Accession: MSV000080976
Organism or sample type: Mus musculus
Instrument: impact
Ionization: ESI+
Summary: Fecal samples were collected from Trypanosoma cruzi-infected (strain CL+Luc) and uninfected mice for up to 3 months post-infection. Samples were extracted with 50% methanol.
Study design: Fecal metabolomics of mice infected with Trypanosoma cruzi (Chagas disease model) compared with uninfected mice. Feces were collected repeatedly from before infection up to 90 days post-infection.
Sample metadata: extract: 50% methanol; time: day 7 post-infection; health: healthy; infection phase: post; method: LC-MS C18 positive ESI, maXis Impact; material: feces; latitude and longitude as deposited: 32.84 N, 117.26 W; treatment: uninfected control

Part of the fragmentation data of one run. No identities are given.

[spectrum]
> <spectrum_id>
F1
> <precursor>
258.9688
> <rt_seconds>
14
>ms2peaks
185.080 <5>
184.077 <72>
166.065 <8>
126.008 <3>
125.004 <100>
105.115 <5>
104.111 <52>
98.989 <18>
87.105 <2>
86.101 <21>

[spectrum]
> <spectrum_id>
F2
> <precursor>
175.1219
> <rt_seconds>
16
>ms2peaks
175.122 <8>
161.034 <3>
159.078 <8>
158.096 <3>
137.032 <3>
130.101 <23>
119.024 <3>
116.074 <14>
114.059 <3>
113.076 <18>
112.092 <4>
98.064 <9>
84.085 <11>
71.075 <5>
71.052 <5>
70.071 <100>
68.055 <4>

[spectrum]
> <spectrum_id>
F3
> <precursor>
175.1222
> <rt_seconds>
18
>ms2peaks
175.122 <7>
156.977 <5>
149.017 <4>
148.965 <4>
135.005 <3>
131.025 <8>
131.004 <5>
130.102 <12>
119.022 <13>
116.997 <5>
116.075 <22>
113.015 <4>
101.012 <4>
98.066 <7>
84.964 <5>
84.084 <5>
71.055 <4>
70.071 <100>

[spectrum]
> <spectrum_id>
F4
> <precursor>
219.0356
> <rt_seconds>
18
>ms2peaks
190.992 <16>
165.029 <11>
162.998 <39>
161.033 <30>
149.032 <11>
149.017 <10>
147.018 <100>
144.986 <12>
143.023 <25>
137.033 <23>
131.022 <32>
131.005 <13>
129.007 <58>
119.024 <84>
113.012 <16>
111.008 <11>
101.012 <63>
84.965 <15>

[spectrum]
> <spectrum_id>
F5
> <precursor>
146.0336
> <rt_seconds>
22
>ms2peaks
144.106 <11>
130.092 <3>
128.052 <4>
91.060 <3>
88.994 <3>
86.064 <3>
85.091 <4>
84.964 <3>
84.086 <100>
84.050 <39>

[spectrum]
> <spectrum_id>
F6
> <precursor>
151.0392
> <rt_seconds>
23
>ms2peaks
146.035 <26>
135.034 <14>
128.023 <58>
123.018 <44>
118.039 <11>
110.038 <9>
110.014 <21>
107.005 <12>
105.008 <93>
102.058 <9>
100.029 <25>
96.994 <20>
88.996 <12>
87.998 <11>
86.998 <100>
82.019 <17>
68.988 <31>
61.018 <10>

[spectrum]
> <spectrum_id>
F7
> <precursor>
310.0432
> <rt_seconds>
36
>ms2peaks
257.015 <5>
256.016 <43>
254.026 <4>
239.007 <11>
238.006 <100>
220.997 <7>
219.995 <45>
204.043 <4>
201.984 <13>
162.059 <6>
159.029 <4>
159.003 <6>
136.079 <11>
134.063 <5>
132.102 <5>
110.074 <4>
98.982 <7>
84.084 <5>

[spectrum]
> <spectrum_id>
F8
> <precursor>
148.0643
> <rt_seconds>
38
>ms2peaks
104.055 <5>
86.997 <12>
85.033 <6>
84.086 <60>
84.050 <100>

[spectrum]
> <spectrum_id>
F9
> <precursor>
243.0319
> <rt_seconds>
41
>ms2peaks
238.008 <7>
236.028 <9>
226.042 <12>
218.014 <6>
208.031 <20>
190.021 <18>
188.041 <5>
174.990 <5>
163.063 <13>
162.059 <100>
150.060 <4>
144.047 <7>
134.065 <22>
130.091 <5>
116.051 <7>
110.075 <7>
84.086 <8>
70.072 <7>

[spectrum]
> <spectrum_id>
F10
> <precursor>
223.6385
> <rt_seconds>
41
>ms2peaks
164.039 <11>
163.062 <9>
162.059 <100>
144.048 <15>
134.064 <25>
130.091 <3>
117.060 <3>
116.054 <13>
107.054 <5>
106.070 <4>
84.086 <4>

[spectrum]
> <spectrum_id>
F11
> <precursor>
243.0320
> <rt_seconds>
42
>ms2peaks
238.006 <8>
236.025 <10>
226.043 <15>
219.992 <4>
218.014 <8>
208.031 <24>
207.025 <6>
200.003 <6>
190.021 <17>
188.039 <4>
172.011 <6>
163.064 <9>
162.059 <100>
144.048 <10>
134.064 <24>
116.074 <7>
116.054 <13>
84.086 <4>

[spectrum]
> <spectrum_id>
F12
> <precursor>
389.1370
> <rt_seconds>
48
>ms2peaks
167.093 <7>
166.090 <66>
162.059 <11>
149.064 <6>
131.053 <5>
121.087 <11>
120.085 <100>

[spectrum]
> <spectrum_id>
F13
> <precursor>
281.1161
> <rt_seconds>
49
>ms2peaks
263.906 <5>
238.008 <8>
235.184 <15>
178.101 <5>
177.060 <11>
165.060 <14>
162.057 <6>
151.126 <13>
145.032 <6>
136.080 <22>
130.091 <6>
123.049 <5>
121.087 <11>
120.085 <100>
104.060 <5>
103.058 <14>
84.087 <8>
70.072 <6>

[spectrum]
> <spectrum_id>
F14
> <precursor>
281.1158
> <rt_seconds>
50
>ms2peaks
263.906 <3>
256.017 <3>
236.187 <3>
235.184 <11>
219.188 <5>
177.056 <3>
165.058 <6>
151.130 <7>
136.080 <13>
130.091 <4>
130.070 <3>
121.089 <5>
120.085 <100>
116.076 <4>
103.059 <7>
86.103 <3>
84.087 <3>
84.052 <4>

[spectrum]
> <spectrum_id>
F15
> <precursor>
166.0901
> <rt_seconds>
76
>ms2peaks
146.063 <4>
145.057 <5>
142.990 <11>
133.983 <10>
124.978 <4>
121.088 <5>
120.085 <100>
117.062 <11>
116.056 <4>
105.048 <9>
104.063 <5>
103.059 <69>
102.975 <5>
95.054 <4>
91.060 <5>
84.965 <31>
79.061 <7>
77.044 <6>

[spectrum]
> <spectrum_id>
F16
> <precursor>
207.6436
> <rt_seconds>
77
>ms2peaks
184.974 <21>
176.986 <12>
174.988 <100>
166.966 <8>
162.060 <27>
158.973 <11>
156.978 <34>
148.042 <24>
147.068 <16>
146.064 <86>
144.044 <9>
140.982 <8>
138.966 <11>
128.054 <56>
120.958 <13>
118.067 <9>
104.962 <11>
84.965 <13>

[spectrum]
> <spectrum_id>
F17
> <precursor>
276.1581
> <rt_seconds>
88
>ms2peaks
257.974 <3>
254.963 <2>
253.963 <3>
252.964 <21>
248.943 <3>
236.953 <5>
235.956 <10>
234.955 <100>
234.920 <3>
216.945 <20>
213.926 <2>
198.935 <12>
169.936 <3>
158.931 <3>
152.074 <2>
136.077 <5>
132.107 <3>
86.101 <3>

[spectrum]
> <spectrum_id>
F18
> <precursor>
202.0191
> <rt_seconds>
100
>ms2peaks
194.996 <10>
188.074 <18>
176.984 <53>
174.988 <19>
170.063 <16>
159.096 <20>
158.974 <29>
155.065 <6>
146.064 <100>
144.085 <43>
143.077 <52>
142.070 <27>
132.085 <30>
130.071 <11>
118.070 <88>
117.063 <19>
115.058 <21>
91.059 <9>

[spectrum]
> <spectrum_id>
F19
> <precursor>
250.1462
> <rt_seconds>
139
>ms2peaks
235.956 <8>
234.955 <100>
216.940 <6>
203.940 <6>
200.945 <8>
198.932 <17>
196.081 <7>
175.120 <7>
174.988 <8>
172.079 <9>
168.085 <16>
160.083 <6>
158.102 <10>
144.084 <14>
137.065 <65>
130.070 <6>
110.078 <13>
84.086 <9>

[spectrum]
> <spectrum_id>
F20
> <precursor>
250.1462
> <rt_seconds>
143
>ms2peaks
234.955 <100>
232.101 <6>
216.943 <14>
200.950 <8>
198.931 <9>
179.073 <9>
174.987 <10>
173.084 <9>
172.081 <23>
168.083 <19>
158.100 <23>
157.096 <6>
144.085 <28>
137.064 <100>
132.086 <10>
130.093 <7>
110.076 <10>
84.086 <8>

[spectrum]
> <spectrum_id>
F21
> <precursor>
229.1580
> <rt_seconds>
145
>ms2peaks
200.951 <4>
149.063 <3>
130.091 <4>
117.079 <5>
116.075 <100>
110.075 <3>
87.105 <2>
86.102 <57>
84.965 <2>
84.085 <4>
72.086 <6>
70.072 <37>

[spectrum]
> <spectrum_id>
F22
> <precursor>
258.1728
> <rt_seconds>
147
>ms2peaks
252.962 <33>
248.941 <9>
236.956 <11>
235.954 <14>
234.955 <100>
216.946 <20>
198.932 <17>
183.117 <23>
175.122 <18>
170.063 <27>
158.094 <11>
156.082 <11>
138.094 <11>
110.076 <29>
86.102 <25>
84.086 <11>
84.047 <11>
70.072 <11>

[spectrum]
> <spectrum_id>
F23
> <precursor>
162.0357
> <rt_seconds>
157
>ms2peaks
148.044 <5>
148.011 <3>
146.062 <6>
145.056 <12>
144.049 <68>
135.067 <3>
134.065 <40>
133.057 <9>
128.028 <4>
119.024 <4>
117.059 <14>
116.054 <100>
107.053 <15>
106.070 <7>
105.051 <5>
91.060 <4>
90.041 <3>
89.044 <47>

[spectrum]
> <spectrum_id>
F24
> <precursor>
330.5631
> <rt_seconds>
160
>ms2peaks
300.041 <6>
282.031 <38>
264.020 <18>
256.052 <13>
254.037 <7>
246.010 <8>
238.042 <14>
228.057 <6>
220.031 <10>
210.047 <8>
208.064 <4>
202.021 <8>
192.037 <5>
190.053 <5>
163.062 <9>
162.059 <100>
144.048 <5>
134.064 <3>

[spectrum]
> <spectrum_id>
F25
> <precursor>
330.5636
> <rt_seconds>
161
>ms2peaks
300.042 <6>
283.035 <4>
282.032 <37>
264.021 <17>
256.053 <14>
254.037 <7>
246.011 <7>
238.042 <13>
236.027 <4>
228.058 <6>
220.032 <10>
210.048 <9>
202.022 <9>
192.037 <5>
190.054 <5>
163.062 <10>
162.059 <100>
144.049 <5>

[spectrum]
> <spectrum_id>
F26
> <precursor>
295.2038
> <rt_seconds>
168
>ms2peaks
279.180 <9>
278.178 <58>
252.047 <19>
226.049 <12>
208.059 <12>
207.123 <13>
206.120 <100>
162.059 <10>
161.112 <19>
150.082 <99>
149.066 <9>
147.116 <10>
130.090 <12>
120.085 <17>
107.054 <67>
102.097 <10>
86.101 <11>
84.086 <12>

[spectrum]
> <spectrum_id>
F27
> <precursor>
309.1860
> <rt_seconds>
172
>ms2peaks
267.111 <25>
266.188 <40>
265.216 <21>
264.209 <100>
221.168 <51>
221.106 <25>
220.186 <48>
205.173 <31>
176.086 <22>
175.123 <24>
170.100 <33>
156.083 <19>
147.116 <19>
137.111 <28>
130.092 <21>
120.086 <31>
110.075 <69>
86.102 <58>

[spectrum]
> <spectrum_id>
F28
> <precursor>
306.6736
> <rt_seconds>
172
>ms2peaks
305.161 <48>
267.111 <45>
266.187 <28>
264.209 <100>
249.100 <27>
221.170 <59>
221.107 <40>
220.184 <40>
205.173 <27>
176.087 <23>
175.125 <24>
170.099 <78>
166.066 <29>
156.084 <29>
137.113 <33>
130.069 <28>
110.075 <98>
86.101 <86>

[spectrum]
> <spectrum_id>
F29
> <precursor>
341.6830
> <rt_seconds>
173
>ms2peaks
324.131 <10>
306.122 <7>
295.103 <7>
249.103 <9>
221.103 <9>
166.064 <9>
162.058 <9>
159.084 <7>
156.081 <9>
141.067 <7>
137.064 <7>
129.106 <8>
120.084 <11>
116.075 <11>
110.076 <100>
86.102 <23>
84.086 <14>
70.070 <10>

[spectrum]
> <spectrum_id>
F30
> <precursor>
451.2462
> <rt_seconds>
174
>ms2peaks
260.141 <16>
252.142 <12>
251.139 <23>
244.169 <18>
235.112 <13>
207.117 <34>
169.102 <15>
159.095 <12>
148.116 <14>
147.117 <24>
136.079 <100>
130.090 <18>
129.107 <13>
129.071 <10>
116.074 <11>
110.076 <11>
86.103 <10>
70.072 <9>

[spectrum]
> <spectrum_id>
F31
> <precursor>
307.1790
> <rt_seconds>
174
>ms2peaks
307.181 <16>
305.157 <8>
264.210 <11>
221.171 <7>
221.110 <5>
221.048 <11>
220.185 <5>
203.037 <12>
188.078 <6>
170.100 <20>
137.113 <8>
137.064 <34>
130.070 <6>
112.091 <66>
110.076 <16>
86.101 <13>
84.087 <6>
70.071 <100>

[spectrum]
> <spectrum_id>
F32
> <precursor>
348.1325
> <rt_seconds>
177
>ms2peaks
348.132 <66>
331.128 <17>
330.122 <100>
328.011 <9>
248.142 <33>
245.115 <8>
244.111 <53>
183.116 <8>
176.076 <8>
156.080 <9>
132.049 <44>
130.088 <10>
129.106 <17>
120.084 <8>
105.063 <10>
102.061 <10>
86.101 <16>
70.070 <14>

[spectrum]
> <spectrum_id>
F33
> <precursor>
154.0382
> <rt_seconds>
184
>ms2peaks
146.064 <53>
145.054 <6>
144.049 <13>
134.063 <5>
134.027 <5>
133.053 <8>
132.049 <52>
130.068 <40>
129.061 <100>
128.054 <73>
117.062 <13>
105.049 <7>
104.053 <12>
102.051 <14>
91.059 <6>

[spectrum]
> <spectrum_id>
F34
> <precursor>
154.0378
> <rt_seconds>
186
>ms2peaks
146.064 <45>
145.059 <8>
144.049 <10>
133.056 <11>
132.049 <44>
130.069 <31>
129.061 <100>
128.053 <59>
117.062 <9>
105.050 <7>
104.054 <10>
102.050 <5>

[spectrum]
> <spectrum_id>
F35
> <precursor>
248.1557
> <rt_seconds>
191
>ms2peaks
226.097 <14>
225.095 <100>
210.071 <15>
207.085 <5>
197.100 <6>
182.076 <6>
179.089 <6>
155.122 <58>
131.053 <10>
120.061 <9>
119.053 <7>
113.076 <11>
112.117 <22>
107.054 <15>
104.067 <6>
103.059 <5>
91.060 <10>
84.086 <13>

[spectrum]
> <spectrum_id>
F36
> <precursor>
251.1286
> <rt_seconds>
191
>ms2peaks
243.091 <15>
234.955 <19>
226.097 <97>
225.095 <100>
211.074 <26>
210.072 <15>
182.074 <15>
179.088 <15>
156.125 <31>
155.123 <97>
131.053 <18>
120.062 <14>
113.121 <14>
113.077 <17>
112.117 <30>
107.054 <45>
91.059 <13>
84.086 <33>

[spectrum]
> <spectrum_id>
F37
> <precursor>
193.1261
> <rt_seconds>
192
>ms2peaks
191.159 <3>
147.068 <15>
146.064 <100>
135.049 <4>
133.105 <18>
132.049 <19>
131.089 <4>
129.055 <9>
128.054 <58>
118.070 <6>
110.076 <3>
105.075 <14>
105.050 <3>
104.056 <2>
91.059 <9>

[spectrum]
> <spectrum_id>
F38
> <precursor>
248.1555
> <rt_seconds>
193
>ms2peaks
226.097 <14>
225.094 <100>
211.078 <6>
210.071 <16>
207.084 <5>
197.100 <6>
182.076 <9>
179.089 <7>
155.122 <59>
131.054 <12>
120.061 <9>
119.053 <9>
113.076 <12>
112.117 <22>
107.054 <10>
103.059 <6>
91.060 <10>
84.086 <13>

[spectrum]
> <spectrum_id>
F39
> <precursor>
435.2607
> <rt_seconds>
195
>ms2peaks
431.264 <24>
329.685 <21>
318.181 <34>
301.155 <25>
285.104 <86>
267.094 <56>
227.106 <100>
223.032 <28>
215.141 <42>
204.137 <71>
199.111 <88>
185.168 <79>
147.117 <43>
129.107 <56>
120.086 <46>
86.102 <81>
72.087 <33>
70.071 <39>

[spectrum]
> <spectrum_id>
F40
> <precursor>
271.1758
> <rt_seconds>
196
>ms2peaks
241.042 <10>
223.030 <9>
206.121 <12>
191.073 <43>
165.095 <22>
163.079 <16>
155.122 <50>
151.078 <8>
150.072 <53>
148.056 <8>
135.049 <14>
129.143 <8>
121.069 <16>
113.075 <11>
112.117 <39>
108.057 <8>
107.054 <100>
84.086 <18>

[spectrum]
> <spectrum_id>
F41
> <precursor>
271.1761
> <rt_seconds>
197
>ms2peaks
241.044 <6>
229.206 <6>
206.122 <9>
191.074 <35>
165.095 <20>
163.079 <20>
155.121 <45>
151.078 <9>
150.072 <49>
148.057 <7>
135.048 <14>
134.076 <7>
121.069 <9>
113.076 <11>
112.116 <42>
108.057 <7>
107.054 <100>
84.086 <18>

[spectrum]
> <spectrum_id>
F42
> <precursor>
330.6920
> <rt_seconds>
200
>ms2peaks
302.116 <21>
274.123 <100>
219.139 <17>
187.090 <31>
173.132 <28>
170.063 <17>
169.080 <31>
159.096 <89>
158.090 <19>
147.119 <32>
143.050 <56>
132.106 <20>
132.084 <53>
130.090 <33>
130.069 <66>
129.107 <19>
86.102 <96>
84.086 <24>

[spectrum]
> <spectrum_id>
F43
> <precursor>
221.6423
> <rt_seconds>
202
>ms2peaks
207.125 <3>
206.121 <23>
162.059 <29>
144.048 <6>
134.064 <3>
121.068 <4>
116.054 <3>
108.057 <8>
107.054 <100>
105.050 <3>
100.080 <3>
72.086 <3>

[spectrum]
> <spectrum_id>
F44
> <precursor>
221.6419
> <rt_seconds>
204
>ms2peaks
207.124 <2>
206.120 <18>
163.062 <2>
162.059 <19>
149.062 <2>
144.049 <4>
134.064 <3>
121.069 <3>
108.056 <9>
107.054 <100>
105.049 <3>
100.079 <2>
72.087 <3>

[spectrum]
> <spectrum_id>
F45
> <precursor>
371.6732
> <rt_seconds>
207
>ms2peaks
245.132 <43>
243.138 <9>
232.080 <9>
218.140 <13>
217.137 <93>
181.065 <18>
171.027 <13>
170.097 <14>
153.070 <53>
142.037 <15>
139.055 <16>
121.048 <14>
120.085 <45>
111.060 <14>
110.076 <100>
86.102 <25>
84.050 <10>
70.071 <15>

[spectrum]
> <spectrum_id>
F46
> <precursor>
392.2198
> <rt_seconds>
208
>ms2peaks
320.179 <16>
319.174 <100>
235.110 <13>
206.065 <6>
200.150 <10>
199.148 <60>
183.116 <8>
171.153 <29>
166.088 <14>
155.122 <14>
147.119 <10>
142.128 <6>
136.083 <10>
130.070 <8>
120.085 <34>
110.074 <12>
98.101 <57>
86.101 <29>

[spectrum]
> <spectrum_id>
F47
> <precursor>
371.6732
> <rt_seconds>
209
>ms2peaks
245.131 <30>
218.140 <11>
217.137 <79>
181.065 <15>
171.026 <11>
170.095 <12>
154.068 <10>
153.070 <47>
142.036 <11>
139.055 <11>
121.047 <13>
120.085 <41>
111.079 <10>
111.059 <15>
110.076 <100>
86.102 <24>
84.050 <11>
70.071 <24>

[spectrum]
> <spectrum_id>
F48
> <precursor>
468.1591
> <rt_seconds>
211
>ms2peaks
468.159 <100>
455.255 <28>
324.231 <7>
307.204 <8>
306.219 <5>
294.221 <4>
277.196 <5>
250.146 <11>
236.131 <26>
235.147 <4>
220.137 <3>
206.121 <67>
205.136 <4>
177.059 <4>
149.065 <4>
147.048 <5>
137.064 <13>
107.054 <6>

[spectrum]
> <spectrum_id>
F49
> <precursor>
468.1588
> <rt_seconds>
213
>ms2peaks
468.159 <90>
465.202 <6>
455.255 <38>
324.228 <9>
307.205 <10>
294.220 <7>
279.174 <8>
250.147 <13>
236.132 <38>
206.121 <100>
177.059 <10>
173.132 <7>
149.064 <6>
147.048 <7>
137.064 <11>
120.085 <10>
107.053 <11>
86.102 <10>

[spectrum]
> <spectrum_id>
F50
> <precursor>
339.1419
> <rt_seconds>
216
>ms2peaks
319.100 <46>
260.114 <30>
257.108 <33>
254.113 <96>
253.104 <35>
251.109 <57>
245.107 <100>
244.102 <34>
228.105 <67>
208.052 <49>
205.089 <27>
190.044 <48>
172.032 <70>
171.083 <32>
120.086 <76>
116.076 <83>
86.102 <32>
70.071 <38>

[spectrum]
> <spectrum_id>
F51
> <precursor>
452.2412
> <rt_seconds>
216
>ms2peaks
450.157 <7>
449.205 <5>
365.141 <8>
347.127 <7>
259.170 <22>
241.154 <5>
239.180 <6>
229.159 <5>
213.164 <7>
206.119 <5>
156.068 <9>
147.088 <7>
146.085 <100>
136.080 <6>
120.085 <6>
110.075 <8>
100.081 <39>
86.102 <12>

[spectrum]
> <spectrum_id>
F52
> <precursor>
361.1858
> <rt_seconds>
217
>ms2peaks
361.186 <65>
303.180 <2>
291.171 <2>
290.170 <11>
289.165 <100>
231.121 <2>
187.112 <2>
170.063 <5>
159.093 <4>
149.065 <3>
137.064 <3>
136.081 <3>
132.085 <3>
130.071 <4>
120.086 <7>
110.076 <5>
105.076 <2>
86.103 <5>

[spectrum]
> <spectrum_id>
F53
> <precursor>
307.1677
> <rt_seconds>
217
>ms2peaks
210.057 <5>
182.083 <9>
180.106 <10>
165.078 <9>
164.074 <100>
152.074 <11>
145.103 <7>
143.089 <7>
138.095 <42>
137.065 <5>
136.080 <74>
124.080 <10>
122.065 <9>
120.089 <7>
119.090 <5>
110.075 <10>
109.070 <5>
105.075 <5>

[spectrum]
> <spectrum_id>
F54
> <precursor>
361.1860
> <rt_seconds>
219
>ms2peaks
361.187 <74>
290.167 <10>
289.166 <100>
231.124 <5>
199.181 <5>
175.124 <4>
171.081 <3>
170.063 <5>
159.096 <4>
156.081 <4>
149.064 <3>
130.069 <3>
128.074 <4>
124.081 <3>
120.086 <9>
116.073 <3>
110.076 <9>
86.102 <16>

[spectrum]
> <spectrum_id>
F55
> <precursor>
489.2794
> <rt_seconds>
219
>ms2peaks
345.148 <23>
263.143 <22>
233.170 <30>
229.160 <18>
227.144 <40>
201.128 <12>
199.147 <100>
171.153 <23>
159.095 <14>
145.066 <85>
136.080 <21>
130.091 <16>
121.089 <12>
120.085 <70>
116.077 <34>
110.075 <15>
86.103 <33>
84.086 <13>

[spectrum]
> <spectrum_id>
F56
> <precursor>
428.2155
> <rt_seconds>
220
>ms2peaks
291.138 <11>
274.128 <17>
273.127 <100>
255.116 <20>
245.132 <39>
232.079 <20>
218.140 <10>
217.138 <50>
209.094 <10>
208.111 <11>
156.081 <9>
138.097 <10>
136.080 <13>
130.070 <11>
120.085 <34>
110.075 <74>
101.077 <22>
86.102 <42>

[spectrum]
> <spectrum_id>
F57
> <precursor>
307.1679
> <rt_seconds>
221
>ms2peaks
228.051 <3>
182.085 <5>
166.090 <12>
165.078 <6>
164.074 <100>
162.058 <5>
152.072 <6>
140.075 <4>
139.100 <4>
138.096 <51>
137.086 <6>
136.080 <65>
133.105 <3>
126.096 <8>
124.080 <16>
122.064 <5>
120.086 <3>
110.077 <7>

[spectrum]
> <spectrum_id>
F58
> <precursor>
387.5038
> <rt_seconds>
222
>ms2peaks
385.222 <18>
373.159 <14>
288.067 <21>
260.075 <24>
257.109 <10>
243.048 <12>
217.136 <35>
203.051 <11>
199.023 <9>
181.103 <10>
180.104 <21>
171.026 <13>
143.121 <17>
120.086 <44>
110.076 <100>
86.102 <20>
84.051 <11>
70.072 <19>

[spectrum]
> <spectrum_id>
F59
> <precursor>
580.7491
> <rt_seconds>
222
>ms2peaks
521.189 <9>
504.165 <10>
401.151 <18>
373.156 <11>
317.171 <7>
289.180 <12>
288.068 <12>
263.142 <12>
245.132 <13>
217.137 <21>
176.095 <23>
154.065 <17>
120.085 <23>
116.075 <9>
111.079 <9>
110.076 <100>
86.101 <21>
70.071 <7>

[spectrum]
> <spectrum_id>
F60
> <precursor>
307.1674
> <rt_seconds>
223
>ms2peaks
229.062 <9>
228.051 <10>
194.097 <8>
176.090 <7>
166.090 <11>
165.078 <10>
164.075 <100>
162.059 <19>
152.075 <9>
145.106 <9>
138.095 <57>
137.083 <11>
136.080 <76>
126.095 <7>
124.080 <39>
110.074 <7>
107.053 <7>
96.085 <8>

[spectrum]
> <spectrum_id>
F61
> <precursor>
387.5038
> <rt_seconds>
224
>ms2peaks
385.223 <21>
373.154 <9>
303.173 <9>
288.067 <21>
271.044 <10>
260.073 <16>
245.134 <11>
243.050 <8>
242.064 <8>
217.138 <30>
181.106 <16>
180.106 <100>
124.080 <20>
120.085 <41>
110.076 <71>
86.101 <18>
84.049 <11>
70.072 <13>

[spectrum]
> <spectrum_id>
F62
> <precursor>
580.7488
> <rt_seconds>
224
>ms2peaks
504.160 <10>
401.151 <13>
373.160 <15>
317.175 <10>
289.180 <20>
288.067 <12>
263.143 <16>
245.132 <26>
232.079 <8>
217.137 <24>
176.096 <31>
154.066 <16>
136.079 <8>
120.085 <16>
111.079 <8>
110.076 <100>
86.101 <17>
70.071 <11>

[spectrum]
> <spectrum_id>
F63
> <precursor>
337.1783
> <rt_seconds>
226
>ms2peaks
257.118 <3>
243.091 <7>
227.099 <3>
182.085 <20>
172.091 <3>
166.092 <5>
165.079 <6>
164.075 <100>
136.081 <31>
130.068 <3>
126.100 <4>
124.080 <12>
123.122 <3>
120.085 <4>
116.076 <3>
110.074 <3>
107.089 <3>
96.086 <4>

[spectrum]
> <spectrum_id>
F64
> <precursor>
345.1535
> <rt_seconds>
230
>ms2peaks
345.154 <88>
327.101 <4>
309.090 <6>
299.105 <4>
287.150 <10>
281.096 <5>
274.137 <9>
273.133 <100>
251.079 <5>
215.129 <5>
159.094 <4>
147.124 <4>
123.084 <4>
121.105 <4>
120.085 <8>
93.077 <6>
86.101 <4>
70.072 <5>

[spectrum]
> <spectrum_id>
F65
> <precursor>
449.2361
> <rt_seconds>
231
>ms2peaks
449.238 <96>
447.242 <3>
425.183 <3>
378.219 <22>
377.217 <100>
331.190 <5>
308.116 <4>
285.186 <5>
216.106 <4>
180.106 <6>
170.064 <8>
159.097 <17>
137.064 <3>
132.086 <4>
130.065 <4>
120.085 <7>
110.075 <5>
86.102 <4>

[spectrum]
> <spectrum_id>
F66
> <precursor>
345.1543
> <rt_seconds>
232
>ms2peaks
345.155 <100>
327.102 <11>
309.092 <7>
299.106 <11>
287.148 <10>
281.094 <7>
274.140 <8>
273.133 <97>
207.078 <6>
201.067 <8>
151.119 <6>
147.122 <7>
145.106 <8>
137.139 <14>
133.107 <8>
121.105 <7>
121.070 <8>
120.085 <10>

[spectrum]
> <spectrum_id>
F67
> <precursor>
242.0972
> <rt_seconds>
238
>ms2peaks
242.098 <5>
238.016 <5>
229.089 <12>
215.026 <22>
211.078 <7>
205.089 <6>
198.021 <8>
197.016 <44>
187.081 <6>
179.005 <35>
174.048 <6>
160.994 <20>
150.070 <7>
138.066 <9>
137.064 <100>
122.040 <17>
107.055 <7>
94.047 <9>

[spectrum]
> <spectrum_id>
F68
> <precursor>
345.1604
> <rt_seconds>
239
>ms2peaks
343.135 <2>
274.174 <11>
273.170 <100>
264.131 <6>
228.052 <4>
208.053 <4>
207.101 <3>
190.042 <6>
172.031 <5>
161.136 <2>
159.121 <3>
120.084 <6>
116.075 <5>
107.053 <3>

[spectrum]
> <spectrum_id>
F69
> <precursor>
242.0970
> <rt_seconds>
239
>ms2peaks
229.090 <14>
215.026 <21>
198.072 <10>
197.015 <47>
187.078 <9>
179.006 <23>
174.047 <7>
173.098 <10>
172.090 <15>
160.996 <22>
138.066 <10>
137.064 <100>
122.041 <20>
119.090 <9>
110.076 <14>
107.053 <12>
105.075 <8>
94.046 <8>

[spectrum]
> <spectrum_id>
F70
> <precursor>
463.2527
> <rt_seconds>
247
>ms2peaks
463.253 <100>
461.259 <4>
420.287 <4>
392.237 <17>
391.232 <80>
344.176 <23>
343.166 <7>
342.159 <5>
297.165 <3>
285.163 <7>
192.105 <4>
156.081 <16>
150.062 <11>
137.062 <4>
133.038 <8>
120.086 <8>
110.076 <18>
104.057 <4>

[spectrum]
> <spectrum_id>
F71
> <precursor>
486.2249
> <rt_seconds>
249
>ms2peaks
484.302 <47>
438.300 <14>
350.146 <18>
349.142 <92>
346.149 <26>
345.147 <100>
289.123 <25>
263.142 <54>
261.164 <21>
233.168 <37>
229.158 <12>
182.085 <45>
168.069 <62>
156.080 <17>
138.095 <55>
120.085 <23>
116.076 <12>
86.102 <23>

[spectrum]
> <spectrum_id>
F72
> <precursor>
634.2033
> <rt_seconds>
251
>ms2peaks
555.251 <3>
554.246 <9>
539.240 <2>
538.239 <8>
537.239 <32>
536.236 <100>
535.223 <3>
534.222 <12>
522.249 <3>
520.270 <2>
518.224 <4>
500.216 <2>

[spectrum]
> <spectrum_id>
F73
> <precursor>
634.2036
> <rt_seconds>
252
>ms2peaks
555.248 <3>
554.247 <9>
539.239 <2>
538.238 <9>
537.239 <33>
536.236 <100>
535.221 <3>
534.220 <10>
522.247 <3>
518.226 <3>
345.148 <3>

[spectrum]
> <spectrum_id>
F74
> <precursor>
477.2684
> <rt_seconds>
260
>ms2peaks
477.268 <100>
451.171 <7>
433.163 <5>
406.251 <18>
405.247 <75>
387.209 <3>
370.202 <5>
369.197 <11>
352.191 <7>
351.186 <21>
334.177 <2>
333.178 <5>
287.120 <3>
273.107 <2>
271.124 <5>
247.089 <8>
229.078 <4>
126.025 <2>
